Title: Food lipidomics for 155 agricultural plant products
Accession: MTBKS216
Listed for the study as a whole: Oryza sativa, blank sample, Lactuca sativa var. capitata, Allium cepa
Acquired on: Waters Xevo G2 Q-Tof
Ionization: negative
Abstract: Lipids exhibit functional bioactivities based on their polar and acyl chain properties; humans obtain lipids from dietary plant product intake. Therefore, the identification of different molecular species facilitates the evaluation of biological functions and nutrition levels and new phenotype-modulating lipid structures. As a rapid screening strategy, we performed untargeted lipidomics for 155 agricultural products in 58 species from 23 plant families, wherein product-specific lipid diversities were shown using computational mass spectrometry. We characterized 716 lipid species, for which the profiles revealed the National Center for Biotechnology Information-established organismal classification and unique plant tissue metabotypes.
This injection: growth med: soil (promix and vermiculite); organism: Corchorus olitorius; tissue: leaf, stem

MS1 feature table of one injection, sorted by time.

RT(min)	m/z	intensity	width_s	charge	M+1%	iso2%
5.88	1082.740	2.2e2	3	-	-	-
5.88	969.743	1.9e2	3	-	-	-
5.88	900.698	4.1e2	2	-	-	-
5.88	802.561	3.6e2	2	1	55	-
5.88	1070.731	3.6e2	3	-	-	-
5.88	844.628	3.4e2	2	-	-	-
5.88	672.480	3.2e2	3	-	-	-
5.88	496.483	2.0e2	3	-	-	-
5.89	848.628	3.6e2	1	-	-	-
5.89	695.471	5.6e2	8	-	-	-
5.89	876.661	3.2e2	3	-	-	-
5.90	570.495	4.8e2	4	-	-	-
5.90	1081.738	4.3e2	3	-	-	-
5.90	1096.740	3.7e2	2	-	-	-
5.90	847.621	3.6e2	3	-	-	-
5.90	689.605	3.2e2	4	-	-	-
5.90	485.280	1.9e2	2	-	-	-
5.90	142.876	1.9e2	4	-	-	-
5.90	719.609	6.3e2	2	-	-	-
5.90	575.508	6.3e2	6	-	-	-
5.90	199.804	4.0e2	3	-	-	-
5.90	670.459	3.8e2	6	-	-	-
5.90	1003.747	3.5e2	3	-	-	-
5.90	901.727	2.7e2	4	-	-	-
5.90	142.885	2.0e2	4	-	-	-
5.91	871.619	7.0e2	2	-	-	-
5.91	899.662	4.8e2	2	-	-	-
5.91	890.700	4.0e2	2	-	-	-
5.91	320.720	1.8e2	5	-	-	-
5.91	691.443	4.6e2	3	-	-	-
5.91	952.733	4.2e2	2	-	-	-
5.91	953.729	4.1e2	3	-	-	-
5.91	219.850	3.1e2	3	-	-	-
5.91	101.937	2.7e2	4	-	-	-
5.91	900.546	2.3e2	4	-	-	-
5.91	610.498	2.0e2	2	-	-	-
5.92	197.809	7.5e2	8	-	-	-
5.92	891.688	5.1e2	3	-	-	-
5.92	813.625	4.7e2	1	-	-	-
5.92	746.648	3.8e2	3	-	-	-
5.92	854.607	3.5e2	3	-	-	-
5.92	638.499	2.2e2	5	-	-	-
5.92	695.461	6.6e2	10	1	44	-
5.92	981.713	4.8e2	4	-	-	-
5.92	694.457	3.7e2	3	-	-	-
5.92	576.513	2.9e2	3	-	-	-
5.93	563.502	5.7e2	5	-	-	-
5.93	564.507	4.3e2	3	-	-	-
5.93	843.592	3.2e2	8	-	-	-
5.93	124.050	2.0e2	5	-	-	-
5.94	724.648	5.0e2	2	-	-	-
5.94	762.591	4.5e2	5	-	-	-
5.94	665.624	4.4e2	4	-	-	-
5.94	748.656	4.3e2	3	-	-	-
5.94	571.494	3.3e2	6	-	-	-
5.94	889.678	2.5e2	6	-	-	-
5.95	939.541	6.8e2	6	-	-	-
5.95	749.637	5.3e2	5	1	41	-
5.95	322.713	3.2e2	7	-	-	-
5.95	575.514	3.2e2	4	-	-	-
5.95	913.667	3.0e2	4	-	-	-
5.95	982.729	2.8e2	5	-	-	-
5.95	950.645	2.4e2	3	-	-	-
5.96	740.651	7.4e2	5	-	-	-
5.96	665.634	7.0e2	4	-	-	-
5.96	764.618	4.3e2	4	-	-	-
5.96	691.438	3.8e2	3	-	-	-
5.96	921.696	3.2e2	7	-	-	-
5.97	763.582	4.2e2	5	-	-	-
5.97	915.690	3.6e2	3	-	-	-
5.97	573.491	2.9e2	7	-	-	-
5.97	134.034	2.0e2	7	-	-	-
5.98	730.613	6.1e2	6	1	74	-
5.98	134.894	5.4e2	8	-	-	-
5.98	897.675	4.4e2	4	-	-	-
5.99	887.681	4.8e2	5	-	-	-
5.99	926.684	3.9e2	5	-	-	-
5.99	672.482	3.5e2	4	-	-	-
5.99	955.701	3.2e2	6	-	-	-
5.99	922.706	3.2e2	7	-	-	-
5.99	148.052	2.5e2	4	-	-	-
5.99	935.628	2.5e2	6	-	-	-
5.99	137.030	2.2e2	7	-	-	-
6.00	763.604	3.6e2	4	-	-	-
6.00	670.449	3.3e2	2	-	-	-
6.00	219.848	2.4e2	3	-	-	-
6.00	912.657	2.4e2	9	-	-	-
6.01	902.663	4.9e2	7	-	-	-
6.01	764.597	4.6e2	4	-	-	-
6.01	920.691	4.0e2	5	-	-	-
6.02	748.498	7.4e2	5	-	-	-
6.02	930.726	5.6e2	6	1	75	-
6.03	835.618	7.4e2	5	1	53	50
6.03	938.535	4.8e2	7	-	-	-
6.03	673.490	1.8e2	9	-	-	-
6.05	838.629	5.6e2	6	-	-	-
6.05	862.640	5.3e2	8	-	-	-
6.05	109.038	4.8e2	9	-	-	-
6.07	924.610	3.7e2	5	-	-	-
6.07	894.626	3.2e2	4	-	-	-
6.07	182.839	3.0e2	5	-	-	-
6.07	586.499	2.9e2	3	-	-	-
6.07	159.978	2.3e2	6	-	-	-
6.08	514.496	4.6e2	6	-	-	-
6.10	595.454	5.1e2	5	-	-	-
6.10	699.497	3.7e2	6	-	-	-
6.10	696.461	3.2e2	13	-	-	-
6.10	720.327	2.6e2	4	-	-	-
6.10	812.629	2.4e2	5	-	-	-
6.10	747.604	5.8e2	5	-	-	-
6.10	1388.119	4.1e2	7	1	61	-
6.10	195.808	3.7e2	8	-	-	-
6.10	144.878	2.5e2	8	-	-	-
6.10	739.315	2.0e2	4	-	-	-
6.13	585.493	7.1e2	9	-	-	-
6.13	1009.745	3.3e2	6	-	-	-
6.14	957.714	7.5e2	7	1	78	33
6.14	780.621	2.0e2	9	-	-	-
6.16	666.644	6.2e2	6	-	-	-
6.16	938.545	4.7e2	6	-	-	-
6.16	199.806	3.5e2	11	-	-	-
6.16	162.836	2.5e2	4	-	-	-
6.17	883.671	5.8e2	4	-	-	-
6.17	695.461	4.8e2	6	-	-	-
6.17	121.045	2.1e2	7	-	-	-
6.17	106.041	2.1e2	4	-	-	-
6.19	695.472	5.3e2	12	-	-	-
6.19	903.683	2.3e2	5	-	-	-
6.20	868.633	4.8e2	6	-	-	-
6.20	954.504	3.4e2	6	-	-	-
6.20	889.655	2.9e2	4	-	-	-
6.21	714.629	4.5e2	2	-	-	-
6.21	742.650	4.5e2	2	1	45	-
6.21	862.662	4.4e2	4	-	-	-
6.22	670.455	5.4e2	13	-	-	-
6.22	693.459	5.3e2	9	-	-	-
6.22	772.642	4.0e2	6	-	-	-
6.22	199.810	2.9e2	4	-	-	-
6.22	874.665	2.8e2	3	-	-	-
6.22	746.634	2.8e2	5	-	-	-
6.22	709.663	2.6e2	5	-	-	-
6.22	839.632	2.3e2	5	-	-	-
6.22	678.636	2.2e2	4	-	-	-
6.23	938.550	4.9e2	3	-	-	-
6.23	746.614	3.4e2	6	-	-	-
6.23	1029.762	3.3e2	5	1	97	-
6.24	842.596	6.1e2	7	-	-	-
6.24	615.489	3.6e2	5	-	-	-
6.24	221.841	2.3e2	4	-	-	-
6.26	962.729	5.5e2	6	-	-	-
6.26	748.619	5.1e2	5	-	-	-
6.26	134.034	3.7e2	5	-	-	-
6.26	150.068	3.4e2	4	-	-	-
6.27	672.474	5.3e2	5	1	56	-
6.27	898.678	3.4e2	11	-	-	-
6.27	159.979	2.0e2	2	-	-	-
6.27	693.454	6.4e2	1	-	-	-
6.27	936.719	5.5e2	4	1	68	-
6.27	687.430	2.2e2	2	-	-	-
6.27	320.713	2.1e2	2	-	-	-
6.28	888.676	3.1e2	1	-	-	-
6.28	101.935	2.8e2	4	-	-	-
6.28	947.737	2.6e2	2	-	-	-
6.28	688.432	2.6e2	1	-	-	-
6.28	852.647	6.3e2	7	-	-	-
6.28	820.607	4.9e2	3	-	-	-
6.28	870.636	4.9e2	5	-	-	-
6.28	814.568	3.3e2	3	-	-	-
6.28	1059.695	2.5e2	2	-	-	-
6.29	601.519	4.0e2	2	-	-	-
6.29	853.648	3.4e2	7	-	-	-
6.29	121.040	3.3e2	3	-	-	-
6.29	144.875	3.3e2	2	-	-	-
6.29	872.565	3.1e2	3	-	-	-
6.29	219.848	2.2e2	3	-	-	-
6.30	902.673	7.4e2	2	1	69	-
6.30	559.479	6.7e2	8	-	-	-
6.30	842.664	5.9e2	5	-	-	-
6.30	142.884	3.2e2	3	-	-	-
6.30	899.705	4.2e2	4	-	-	-
6.30	693.574	3.4e2	1	-	-	-
6.30	199.802	3.3e2	4	-	-	-
6.31	960.728	5.9e2	2	-	-	-
6.31	934.719	5.0e2	1	-	-	-
6.31	878.650	4.5e2	3	-	-	-
6.31	589.515	3.7e2	1	-	-	-
6.31	560.473	3.5e2	6	-	-	-
6.31	322.715	3.2e2	9	-	-	-
6.31	758.478	2.0e2	3	-	-	-
6.31	320.719	1.9e2	2	-	-	-
6.32	123.059	2.7e2	1	-	-	-
6.32	803.562	2.1e2	2	-	-	-
6.32	914.688	4.2e2	7	-	-	-
6.32	148.053	2.5e2	3	-	-	-
6.33	696.654	3.9e2	5	-	-	-
6.33	986.740	3.6e2	4	-	-	-
6.33	694.452	2.0e2	7	-	-	-
6.34	531.480	4.9e2	5	-	-	-
6.34	1057.776	3.4e2	4	-	-	-
6.34	691.440	3.2e2	4	-	-	-
